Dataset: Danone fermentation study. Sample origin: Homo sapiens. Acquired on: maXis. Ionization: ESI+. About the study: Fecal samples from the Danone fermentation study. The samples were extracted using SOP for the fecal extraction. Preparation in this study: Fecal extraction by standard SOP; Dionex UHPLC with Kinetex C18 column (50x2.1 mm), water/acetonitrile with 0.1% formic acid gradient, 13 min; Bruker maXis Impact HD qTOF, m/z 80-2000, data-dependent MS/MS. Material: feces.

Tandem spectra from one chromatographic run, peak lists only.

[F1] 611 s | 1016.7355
(203.1266,21.33)
(447.2845,22.22)
(621.4170,24.93)
(679.4714,39.33)
(795.5374,26.42)
(970.6611,27.32)
(1013.7105,30.03)
(1014.2127,21.92)
(1015.2204,70.26)
(1016.7410,100.00)

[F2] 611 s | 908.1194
(99.0798,15.35)
(157.1144,13.43)
(233.1731,13.64)
(884.5999,10.66)
(903.6417,12.36)
(904.1350,11.51)
(905.1510,21.32)
(905.7202,11.73)
(906.1517,15.15)
(908.1188,100.00)

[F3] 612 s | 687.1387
(81.0301,4.18)
(99.0788,6.10)
(186.1243,4.87)
(247.8299,5.14)
(667.7912,3.87)
(679.4662,4.22)
(684.4731,5.99)
(685.1533,6.43)
(685.4392,23.39)
(687.1373,100.00)

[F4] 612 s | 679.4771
(337.1036,45.36)
(338.1056,9.92)
(365.1345,100.00)
(366.1393,19.75)
(409.2657,4.75)
(676.7917,18.19)
(677.1234,15.33)
(677.4045,12.84)
(677.4555,17.59)
(677.7919,6.60)

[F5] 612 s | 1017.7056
(87.0426,11.20)
(117.0908,9.31)
(621.4174,10.86)
(737.5002,8.36)
(795.5459,10.25)
(853.5909,8.10)
(1013.7456,8.88)
(1015.2079,23.43)
(1015.7158,22.93)
(1017.6962,100.00)

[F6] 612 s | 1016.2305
(117.0892,69.19)
(146.1268,41.97)
(503.3243,31.69)
(563.3671,34.81)
(679.4565,54.00)
(737.4973,59.38)
(795.5369,61.62)
(853.5964,37.94)
(912.6271,38.40)
(1016.2305,100.00)

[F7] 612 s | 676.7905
(117.0898,5.18)
(337.1032,39.97)
(338.1102,6.66)
(365.1357,100.00)
(366.1433,9.99)
(389.2556,6.37)
(676.7913,19.78)

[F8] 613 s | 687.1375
(99.0797,3.57)
(117.0890,4.19)
(244.1681,3.68)
(247.8285,3.53)
(305.8720,3.38)
(679.4658,4.34)
(684.8105,3.66)
(685.1517,8.34)
(685.4379,17.05)
(687.1395,100.00)

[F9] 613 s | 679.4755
(99.0771,6.09)
(117.0893,4.32)
(337.1034,37.21)
(338.1041,9.10)
(365.1358,100.00)
(366.1394,20.68)
(676.7910,24.99)
(677.1248,25.54)
(677.4139,20.87)
(677.7858,8.87)

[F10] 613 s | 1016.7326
(175.1339,19.30)
(447.2903,21.64)
(621.4169,36.65)
(679.4570,18.13)
(737.5087,20.67)
(853.5786,22.02)
(969.6706,28.08)
(994.6927,20.86)
(1015.2239,68.83)
(1016.7332,100.00)

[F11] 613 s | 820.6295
(117.0886,7.46)
(309.2951,4.90)
(653.5094,10.22)
(654.5116,6.64)
(816.5521,11.85)
(816.6501,5.92)
(817.0767,9.30)
(817.5547,15.01)
(818.5477,8.69)
(820.6274,100.00)

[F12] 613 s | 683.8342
(186.1230,46.07)
(267.1785,46.48)
(313.1984,52.29)
(365.1360,100.00)
(366.1418,74.17)
(447.2938,52.29)
(505.3312,43.60)
(621.4146,47.92)
(679.4558,79.54)
(680.4648,49.80)

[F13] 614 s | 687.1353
(117.0902,3.91)
(267.1777,3.59)
(305.8708,4.39)
(325.2198,3.21)
(447.2957,3.46)
(679.4631,4.96)
(685.1476,6.07)
(685.4381,10.42)
(685.4785,6.61)
(687.1370,100.00)

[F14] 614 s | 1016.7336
(87.0424,22.36)
(175.1331,17.43)
(447.2954,18.21)
(563.3765,15.34)
(679.4599,19.64)
(737.5024,35.52)
(853.5811,23.53)
(911.6232,19.90)
(1015.2041,45.90)
(1016.7302,100.00)

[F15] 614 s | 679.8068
(117.0907,8.25)
(337.1025,44.82)
(338.1086,10.56)
(365.1348,100.00)
(366.1393,20.89)
(389.2562,6.87)
(447.2954,7.75)
(676.7869,21.89)
(677.1249,19.01)
(677.4529,19.68)

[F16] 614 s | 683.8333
(81.0292,68.21)
(117.0894,100.00)
(305.8694,68.46)
(338.1058,72.85)
(365.1359,70.65)
(366.1389,91.41)
(371.2388,77.25)
(389.2540,69.97)
(621.4132,64.89)
(679.4621,84.77)

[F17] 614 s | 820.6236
(341.2195,5.00)
(653.5223,9.58)
(654.5190,9.16)
(683.4479,6.18)
(816.5632,18.96)
(816.6544,5.00)
(817.0909,6.71)
(818.6228,8.95)
(819.0865,6.18)
(820.6263,100.00)

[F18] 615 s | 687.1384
(117.0894,4.34)
(186.1229,3.34)
(305.8729,3.85)
(325.2200,3.56)
(447.2934,3.22)
(679.4628,3.57)
(685.1526,3.99)
(685.4383,9.20)
(685.4804,6.79)
(687.1383,100.00)

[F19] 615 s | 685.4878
(99.0796,100.00)
(117.0903,91.53)
(247.8321,60.06)
(389.2508,70.51)
(409.2702,60.90)
(447.2956,80.68)
(467.3088,63.67)
(505.3313,64.75)
(563.3748,77.68)
(679.4633,98.70)

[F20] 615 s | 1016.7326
(87.0419,21.18)
(117.0906,11.43)
(505.3313,14.56)
(737.5120,13.59)
(795.5464,14.07)
(796.5445,11.91)
(853.5835,12.05)
(995.1786,14.56)
(1015.2132,37.62)
(1016.7363,100.00)

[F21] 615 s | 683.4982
(87.0435,69.29)
(117.0892,100.00)
(365.1358,62.94)
(389.2524,94.82)
(438.2914,66.02)
(447.2935,57.91)
(505.3339,75.88)
(563.3781,57.91)
(621.4189,81.20)
(679.4678,85.16)

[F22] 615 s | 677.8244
(117.0893,11.92)
(267.1773,9.94)
(286.8591,8.37)
(305.8711,8.50)
(337.1044,53.86)
(338.1097,8.58)
(365.1352,100.00)
(366.1370,18.14)
(380.2464,8.33)
(467.3105,8.87)

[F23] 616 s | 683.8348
(87.0432,67.68)
(99.0790,74.02)
(117.0910,90.67)
(267.1794,74.51)
(305.8741,71.14)
(389.2527,67.19)
(438.2878,73.68)
(447.2963,71.00)
(505.3340,93.99)
(679.4662,100.00)

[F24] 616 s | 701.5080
(365.1369,27.91)
(419.2181,10.53)
(419.2482,22.77)
(698.4541,40.65)
(698.5447,10.27)
(698.9516,31.84)
(699.4069,12.63)
(699.4693,33.94)
(699.9771,40.80)
(701.5131,100.00)

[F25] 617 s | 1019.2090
(621.4163,2.79)
(679.4669,2.71)
(795.5470,2.93)
(1015.2098,4.16)
(1015.7052,4.76)
(1016.2259,12.66)
(1016.7276,10.78)
(1017.2373,7.61)
(1017.6857,23.34)
(1019.2079,100.00)

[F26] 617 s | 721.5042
(495.2658,10.38)
(551.3307,8.00)
(607.3908,7.79)
(663.4536,19.15)
(664.4565,8.73)
(675.4922,21.47)
(676.4976,8.30)
(685.4338,100.00)
(686.4365,11.98)
(721.5048,25.46)

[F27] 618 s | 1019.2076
(563.3765,2.12)
(795.5446,2.32)
(853.5806,1.87)
(1015.2037,3.80)
(1015.7085,3.63)
(1016.2264,12.07)
(1016.7283,11.93)
(1017.2318,8.28)
(1017.6835,18.92)
(1019.2094,100.00)

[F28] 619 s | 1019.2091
(621.4193,2.13)
(679.4570,2.90)
(737.5035,2.66)
(795.5434,2.78)
(1015.7034,2.70)
(1016.2304,7.37)
(1016.7324,9.68)
(1017.2347,7.00)
(1017.6820,15.34)
(1019.2104,100.00)

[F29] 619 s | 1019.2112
(621.4158,2.28)
(679.4590,2.25)
(795.5441,2.19)
(1015.2088,2.18)
(1015.7081,2.89)
(1016.2319,9.89)
(1016.7308,11.71)
(1017.2354,7.18)
(1017.6840,12.90)
(1019.2106,100.00)

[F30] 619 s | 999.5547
(337.1039,100.00)
(338.1064,15.73)
(685.4388,18.69)
(686.4406,7.83)

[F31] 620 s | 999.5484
(337.1039,100.00)
(338.1066,17.93)
(685.4359,12.50)
(686.4426,5.04)

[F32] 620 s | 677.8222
(267.1756,19.12)
(337.1049,37.40)
(365.1361,100.00)
(366.1412,23.35)
(383.1404,19.49)
(389.2468,22.08)
(495.2651,29.25)
(551.3259,27.76)
(607.3893,20.29)
(663.4537,56.45)

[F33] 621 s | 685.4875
(117.0899,83.43)
(267.1755,56.71)
(325.2185,54.16)
(389.2514,61.64)
(438.2876,79.69)
(467.3085,68.99)
(505.3355,75.23)
(563.3759,64.74)
(621.4164,77.19)
(679.4633,100.00)

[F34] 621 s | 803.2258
(81.0305,4.32)
(87.0429,4.98)
(233.1739,4.39)
(554.8853,4.60)
(737.4960,4.84)
(800.5538,5.66)
(800.8839,4.87)
(801.2386,13.38)
(801.5646,14.38)
(803.2227,100.00)

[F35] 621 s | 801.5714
(117.0871,29.57)
(175.1313,36.62)
(233.1730,32.96)
(467.3129,34.94)
(496.3252,30.15)
(737.5032,35.77)
(795.5427,36.89)
(799.5648,45.63)
(799.9148,36.33)
(801.5645,100.00)

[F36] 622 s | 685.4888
(117.0900,97.56)
(247.8315,67.84)
(267.1784,66.22)
(305.8717,66.80)
(438.2888,63.32)
(447.2936,76.09)
(467.3111,66.62)
(505.3355,72.18)
(621.4182,79.47)
(679.4624,100.00)

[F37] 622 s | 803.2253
(175.1336,3.91)
(305.8715,3.87)
(467.3109,4.66)
(737.5094,5.62)
(795.5619,6.14)
(800.5533,10.28)
(800.8928,6.14)
(801.2318,14.58)
(801.5734,24.99)
(803.2200,100.00)

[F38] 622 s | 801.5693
(87.0429,27.93)
(175.1317,30.66)
(389.2514,26.78)
(438.7919,27.93)
(447.2978,28.83)
(525.3536,30.88)
(737.4993,23.57)
(795.5560,27.69)
(799.6033,25.39)
(801.5665,100.00)

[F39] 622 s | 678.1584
(117.0908,18.44)
(175.1322,15.71)
(186.1233,17.53)
(302.2090,17.48)
(337.1035,56.30)
(365.1351,100.00)
(409.2690,17.72)
(447.2928,18.74)
(467.3074,27.71)
(663.4540,29.93)

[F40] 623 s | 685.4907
(117.0901,72.95)
(186.1234,53.40)
(215.1441,60.70)
(247.8303,74.00)
(267.1767,60.95)
(305.8751,56.65)
(447.2938,62.05)
(467.3109,61.80)
(621.4182,65.30)
(679.4634,100.00)

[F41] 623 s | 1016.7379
(447.2968,19.22)
(563.3797,12.80)
(621.4203,20.81)
(679.4609,22.14)
(737.5015,19.22)
(795.5480,23.57)
(796.5463,13.74)
(853.5903,14.53)
(911.6274,19.67)
(1016.7353,100.00)

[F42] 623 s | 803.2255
(117.0901,4.92)
(447.2953,5.91)
(467.3098,4.31)
(525.3502,5.50)
(795.5474,4.14)
(800.5635,5.81)
(800.8867,5.16)
(801.2341,17.91)
(801.5717,15.59)
(803.2227,100.00)

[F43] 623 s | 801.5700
(87.0441,29.31)
(233.1753,24.80)
(380.2504,25.80)
(525.3622,27.81)
(554.3757,26.55)
(641.4396,30.56)
(679.4673,29.06)
(737.4976,34.57)
(799.6077,42.35)
(801.5620,100.00)

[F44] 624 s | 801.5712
(117.0889,33.08)
(175.1331,28.39)
(467.3065,27.41)
(583.8958,31.36)
(679.4553,27.90)
(737.5082,28.64)
(795.5402,38.51)
(799.5317,28.14)
(799.5712,30.60)
(801.5612,100.00)

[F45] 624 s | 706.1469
(99.0809,9.96)
(365.1346,100.00)
(366.1387,25.27)
(686.8051,34.74)
(687.1376,47.00)
(687.4774,19.27)
(687.8045,9.24)
(703.8246,9.03)
(704.4882,16.53)
(706.1488,58.64)

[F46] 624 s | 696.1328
(87.0414,24.43)
(99.0794,18.14)
(117.0896,23.17)
(276.8468,18.90)
(692.4570,51.64)
(692.8077,24.94)
(693.4522,23.17)
(693.5532,38.80)
(694.5807,27.46)
(696.1377,100.00)

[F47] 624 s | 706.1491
(87.0419,7.35)
(365.1359,100.00)
(366.1395,20.54)
(686.7995,31.98)
(687.1377,35.55)
(687.4733,23.69)
(703.8314,9.31)
(704.1623,9.04)
(704.4881,12.87)
(706.1512,90.62)

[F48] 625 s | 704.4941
(81.0318,6.82)
(365.1365,100.00)
(366.1444,12.63)
(419.2552,10.00)
(447.2932,6.90)
(686.8011,21.63)
(687.1416,18.84)
(687.4716,9.07)
(702.5075,7.83)
(704.4898,14.34)

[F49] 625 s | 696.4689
(99.0782,19.67)
(186.1247,15.44)
(409.2631,15.44)
(621.4194,15.81)
(692.7986,27.39)
(693.1335,20.21)
(693.4626,24.08)
(693.5654,36.77)
(694.5712,31.62)
(696.4731,100.00)

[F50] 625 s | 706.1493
(365.1353,74.90)
(366.1440,10.97)
(419.2496,9.91)
(686.8018,20.13)
(687.1375,21.57)
(687.4713,14.25)
(703.5283,10.70)
(703.8183,7.12)
(704.4874,17.13)
(706.1470,100.00)

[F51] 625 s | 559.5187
(87.0466,3.58)
(255.2458,2.45)
(337.1158,2.26)
(515.3120,3.45)
(516.3189,2.26)
(556.3636,2.82)
(557.3680,2.51)
(557.4444,3.77)
(557.4927,2.38)
(559.5173,100.00)

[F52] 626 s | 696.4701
(87.0432,17.57)
(285.8507,9.68)
(387.2321,10.38)
(389.2508,13.42)
(693.4511,9.96)
(693.5708,36.94)
(694.4793,10.65)
(694.5427,9.41)
(694.6265,10.51)
(696.4670,100.00)

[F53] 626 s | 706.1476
(186.1238,10.76)
(365.1352,88.48)
(366.1367,16.97)
(419.2542,22.97)
(686.7901,15.56)
(703.5042,9.66)
(703.8303,12.31)
(704.1532,11.36)
(704.4965,10.86)
(706.1489,100.00)

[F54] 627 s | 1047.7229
(87.0414,7.66)
(99.0784,4.39)
(1018.7102,8.10)
(1019.2004,5.84)
(1024.1957,3.89)
(1044.2521,4.58)
(1044.7247,15.50)
(1045.2476,10.93)
(1045.7493,13.12)
(1047.7303,100.00)

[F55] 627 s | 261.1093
(90.9752,13.62)
(161.0963,3.50)
(191.9022,3.31)
(202.0155,3.31)
(246.1561,3.70)
(251.9081,3.50)
(261.1100,100.00)

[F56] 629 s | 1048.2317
(87.0432,9.64)
(679.4621,3.85)
(1024.7078,4.50)
(1044.2339,9.82)
(1044.7256,8.52)
(1045.2400,10.36)
(1045.7480,17.38)
(1046.2461,5.39)
(1046.7119,59.64)
(1048.2277,100.00)

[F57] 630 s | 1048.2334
(87.0428,8.45)
(1044.2284,10.32)
(1044.7329,13.70)
(1045.2423,14.83)
(1045.7524,19.99)
(1046.2499,8.20)
(1046.7125,64.36)
(1048.2317,100.00)

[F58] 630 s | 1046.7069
(87.0428,6.10)
(99.0786,4.56)
(679.4575,4.99)
(795.5398,5.16)
(1023.7026,6.31)
(1024.2037,6.57)
(1024.7012,5.42)
(1044.2312,13.00)
(1044.7234,13.56)
(1046.7092,100.00)

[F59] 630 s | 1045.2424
(87.0428,100.00)
(115.0778,34.96)
(157.1228,51.08)
(621.4144,43.54)
(737.5046,51.62)
(795.5503,54.83)
(853.5815,36.04)
(911.6237,56.46)
(1023.7081,75.25)
(1024.2015,56.46)

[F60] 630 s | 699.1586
(87.0411,42.90)
(117.0902,45.39)
(175.1320,36.82)
(505.3329,35.99)
(559.5170,38.70)
(679.4659,30.13)
(696.1278,81.59)
(696.4680,100.00)
(696.8066,75.54)
(697.1284,37.04)

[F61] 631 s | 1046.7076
(87.0418,6.31)
(117.0893,5.21)
(679.4612,4.05)
(737.5042,5.50)
(853.5900,5.08)
(1023.7214,4.53)
(1024.2113,4.60)
(1044.2377,28.22)
(1044.7289,30.64)
(1046.7114,100.00)

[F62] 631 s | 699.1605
(81.0303,30.13)
(117.0903,38.45)
(233.1730,46.22)
(267.1779,34.57)
(447.2932,33.45)
(496.3329,28.83)
(525.3483,40.31)
(696.1409,71.14)
(696.4670,100.00)
(696.8075,60.99)

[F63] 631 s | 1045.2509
(87.0418,21.96)
(233.1749,14.44)
(505.3412,14.14)
(621.4315,13.67)
(737.4891,15.67)
(1023.7067,21.66)
(1024.2012,16.43)
(1024.6985,14.59)
(1041.7090,14.28)
(1045.2495,100.00)

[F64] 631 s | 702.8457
(99.0794,44.13)
(175.1337,51.12)
(186.1246,49.22)
(365.1359,100.00)
(389.2541,45.47)
(438.2892,46.42)
(496.3340,50.39)
(679.4700,61.17)
(699.4747,52.07)
(699.9722,76.53)

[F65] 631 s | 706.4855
(87.0425,2.52)
(99.0795,2.25)
(325.2214,3.08)
(365.1353,11.77)
(496.3314,2.45)
(679.4682,2.67)
(703.8264,3.19)
(704.4966,6.21)
(704.8325,4.57)
(706.4860,100.00)

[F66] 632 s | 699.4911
(81.0303,72.27)
(87.0429,59.75)
(117.0889,86.17)
(438.2798,60.41)
(447.2902,62.07)
(467.8130,57.78)
(505.3336,76.90)
(679.4678,67.36)
(696.1373,100.00)
(696.4769,96.40)

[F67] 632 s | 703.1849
(99.0798,35.91)
(117.0898,57.71)
(175.1300,35.16)
(273.1852,36.96)
(365.1364,100.00)
(447.2939,50.78)
(505.3324,37.11)
(621.4142,36.35)
(699.4628,36.82)
(701.5089,80.76)

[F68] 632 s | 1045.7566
(87.0430,29.13)
(200.1211,23.61)
(679.4557,22.55)
(796.5497,27.24)
(853.5911,34.88)
(1023.6982,28.07)
(1024.2114,37.86)
(1042.7925,22.33)
(1044.2222,59.14)
(1045.7550,100.00)

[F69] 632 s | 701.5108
(87.0422,59.42)
(99.0793,87.35)
(389.2507,69.58)
(409.2698,91.46)
(447.2925,72.41)
(467.3095,61.38)
(679.4638,67.24)
(699.4819,100.00)
(699.9750,71.73)
(701.5078,92.33)

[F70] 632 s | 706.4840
(87.0424,3.15)
(99.0791,3.69)
(117.0899,2.89)
(247.8302,3.34)
(365.1336,10.59)
(366.1363,2.84)
(704.1549,3.54)
(704.4933,8.55)
(704.8313,6.92)
(706.4841,100.00)

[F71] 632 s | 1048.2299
(563.3728,2.37)
(621.4152,2.35)
(737.5143,2.98)
(1044.2207,4.86)
(1044.7374,4.18)
(1045.2435,9.68)
(1045.7538,8.32)
(1046.2532,6.29)
(1046.7057,34.62)
(1048.2291,100.00)

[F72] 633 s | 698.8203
(87.0416,75.54)
(99.0792,61.91)
(117.0882,88.23)
(247.8283,67.63)
(389.2492,69.19)
(447.2926,100.00)
(467.3036,67.63)
(496.3273,63.18)
(696.1349,68.90)
(696.4656,83.15)

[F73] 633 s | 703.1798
(117.0902,85.11)
(233.1741,67.48)
(365.1338,100.00)
(447.2923,58.25)
(467.3050,59.38)
(563.3734,64.26)
(621.4150,86.72)
(699.4846,59.72)
(699.9806,56.49)
(701.5109,63.77)

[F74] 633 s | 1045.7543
(87.0418,32.14)
(505.3338,52.33)
(679.4613,31.64)
(680.4715,26.76)
(737.5027,23.57)
(795.5405,20.88)
(853.5925,24.92)
(1024.2101,24.07)
(1044.2209,60.94)
(1045.7531,100.00)

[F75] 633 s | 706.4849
(99.0795,2.44)
(117.0888,3.51)
(186.1228,2.55)
(365.1365,7.81)
(447.2946,2.56)
(679.4623,2.62)
(703.8183,2.58)
(704.4998,7.04)
(704.8327,8.26)
(706.4850,100.00)

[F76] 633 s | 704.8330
(87.0423,36.38)
(99.0787,36.69)
(117.0897,45.43)
(365.1345,100.00)
(389.2509,35.96)
(447.2924,34.20)
(505.3339,48.24)
(621.4133,36.79)
(679.4601,57.71)
(704.8322,73.93)

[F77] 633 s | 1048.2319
(87.0424,2.52)
(795.5384,2.54)
(853.5901,2.57)
(1044.2224,2.37)
(1044.7285,4.82)
(1045.2462,14.07)
(1045.7659,10.57)
(1046.2589,6.10)
(1046.7089,20.39)
(1048.2306,100.00)

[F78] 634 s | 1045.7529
(87.0418,57.13)
(117.0897,20.37)
(175.1367,20.10)
(737.5021,20.64)
(795.5389,28.30)
(853.5861,23.06)
(911.6270,40.62)
(1023.7007,23.19)
(1044.2278,39.28)
(1045.7518,100.00)

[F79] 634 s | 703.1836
(99.0799,52.59)
(117.0894,52.34)
(305.8707,44.46)
(365.1361,100.00)
(389.2494,50.24)
(409.2690,42.70)
(447.2918,48.00)
(563.3735,66.99)
(621.4221,47.53)
(679.4568,67.33)

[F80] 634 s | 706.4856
(99.0795,2.25)
(117.0894,3.27)
(233.1723,2.21)
(267.1769,2.08)
(365.1353,7.56)
(563.3741,2.26)
(679.4603,2.56)
(704.4968,6.87)
(704.8325,6.36)
(706.4855,100.00)

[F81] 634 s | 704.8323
(87.0429,40.01)
(99.0786,35.45)
(365.1352,100.00)
(389.2489,37.45)
(438.2861,43.58)
(447.2910,56.05)
(505.3337,44.68)
(621.4164,40.58)
(679.4633,47.53)
(704.8349,87.89)

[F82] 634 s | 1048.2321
(117.0881,2.22)
(563.3766,2.06)
(737.5106,2.24)
(1044.2289,2.18)
(1044.7291,2.44)
(1045.2537,10.12)
(1045.7596,10.77)
(1046.2633,6.90)
(1046.7070,15.19)
(1048.2322,100.00)

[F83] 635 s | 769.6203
(101.0720,5.32)
(284.2629,5.53)
(699.2036,4.48)
(706.4752,4.97)
(766.5153,3.64)
(766.5793,3.64)
(766.6180,3.22)
(766.6726,3.43)
(767.6340,3.43)
(769.6202,100.00)

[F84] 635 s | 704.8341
(99.0789,36.11)
(117.0894,41.80)
(267.1764,31.15)
(365.1333,60.16)
(467.3075,29.59)
(505.3329,29.39)
(563.3785,30.40)
(621.4172,32.45)
(679.4620,33.74)
(704.8328,100.00)

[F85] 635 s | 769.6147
(101.0686,6.02)
(283.2635,5.07)
(284.2629,3.61)
(419.2502,3.74)
(703.5241,3.93)
(706.4857,4.56)
(765.6505,3.99)
(767.2075,3.17)
(767.5776,4.43)
(769.6154,100.00)

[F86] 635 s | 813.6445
(81.0292,2.21)
(283.2648,6.63)
(706.4849,2.44)
(809.7019,2.55)
(809.8640,2.13)
(810.8920,3.16)
(811.5926,2.44)
(811.6443,2.02)
(812.0681,3.77)
(813.6435,100.00)

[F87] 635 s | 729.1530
(685.4350,100.00)
(686.4380,44.09)
(687.4455,15.99)
(706.1483,71.73)
(706.4880,60.69)
(706.8246,40.21)
(707.1586,22.22)
(725.5905,44.09)
(726.5923,34.79)
(727.4750,33.25)

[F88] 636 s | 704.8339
(186.1231,37.23)
(305.8722,35.94)
(365.1362,48.39)
(389.2500,32.76)
(447.2938,38.79)
(467.3068,31.37)
(505.3336,34.28)
(621.4172,32.25)
(679.4583,32.03)
(704.8333,100.00)

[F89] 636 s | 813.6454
(87.0435,3.63)
(99.0797,2.91)
(283.2640,6.19)
(284.2708,3.07)
(749.5292,3.99)
(809.6768,3.38)
(810.5584,3.99)
(810.6181,3.27)
(810.7020,5.27)
(813.6430,100.00)

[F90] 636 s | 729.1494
(685.4396,100.00)
(686.4365,36.01)
(706.1505,68.12)
(706.4828,79.64)
(706.8173,53.12)
(707.1541,39.65)
(725.5916,54.93)
(725.8306,18.57)
(726.5928,40.16)
(727.4711,30.49)

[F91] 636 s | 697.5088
(117.0896,100.00)
(215.1463,64.26)
(247.8294,72.90)
(267.1767,73.19)
(389.2549,53.61)
(409.2724,81.54)
(438.2908,81.25)
(447.2872,85.30)
(467.3112,94.24)
(496.3315,87.89)

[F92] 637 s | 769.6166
(699.5154,2.41)
(706.1537,5.47)
(706.4919,3.75)
(765.6588,3.91)
(766.5853,2.57)
(767.6039,3.64)
(767.6573,4.18)
(767.7200,2.73)
(767.8643,2.41)
(769.6176,100.00)

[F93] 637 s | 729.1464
(685.4332,95.41)
(686.4393,47.88)
(706.1514,100.00)
(706.4855,97.95)
(706.8199,71.73)
(707.1539,48.32)
(725.4896,30.69)
(725.5868,95.65)
(726.5925,58.20)
(727.4725,42.43)

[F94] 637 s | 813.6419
(203.1236,3.67)
(283.2603,4.70)
(284.2626,3.73)
(706.1466,5.24)
(706.4814,3.62)
(809.7116,3.89)
(811.5494,4.59)
(811.6173,5.45)
(811.6631,3.73)
(813.6458,100.00)

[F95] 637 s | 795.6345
(117.0892,11.98)
(175.1336,11.98)
(305.8737,13.02)
(351.2227,12.05)
(438.2916,12.71)
(447.2940,21.68)
(496.3333,16.02)
(554.3688,12.62)
(793.4933,42.38)
(795.6328,100.00)

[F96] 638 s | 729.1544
(685.4370,93.02)
(686.4393,31.32)
(706.1498,51.81)
(706.4866,100.00)
(706.8176,67.97)
(707.1541,36.91)
(725.5903,74.22)
(725.8300,32.23)
(726.5942,51.51)
(727.4791,23.69)

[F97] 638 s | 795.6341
(99.0797,10.47)
(115.0762,10.17)
(117.0892,12.87)
(389.2508,9.30)
(438.2929,9.38)
(525.3441,11.85)
(554.3757,13.09)
(737.5084,10.17)
(793.4938,31.84)
(795.6319,100.00)

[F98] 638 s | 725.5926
(685.4358,70.80)
(686.4453,42.85)
(687.4424,11.41)
(706.1495,89.60)
(706.4836,78.56)
(706.8192,38.31)
(707.1537,17.81)
(723.5043,9.19)
(723.5937,13.45)
(725.5906,100.00)

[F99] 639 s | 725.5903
(685.4308,39.53)
(686.4274,18.24)
(706.1473,46.17)
(706.4863,49.07)
(706.8256,34.03)
(707.1576,20.03)
(707.4885,7.00)
(723.2062,7.07)
(723.4927,8.94)
(725.5893,100.00)

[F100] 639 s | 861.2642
(525.8491,9.98)
(802.8884,12.65)
(803.2234,15.16)
(803.5604,16.53)
(857.6657,58.94)
(858.6700,45.85)
(859.2723,18.36)
(859.6064,25.90)
(859.6760,22.92)
(861.2675,100.00)
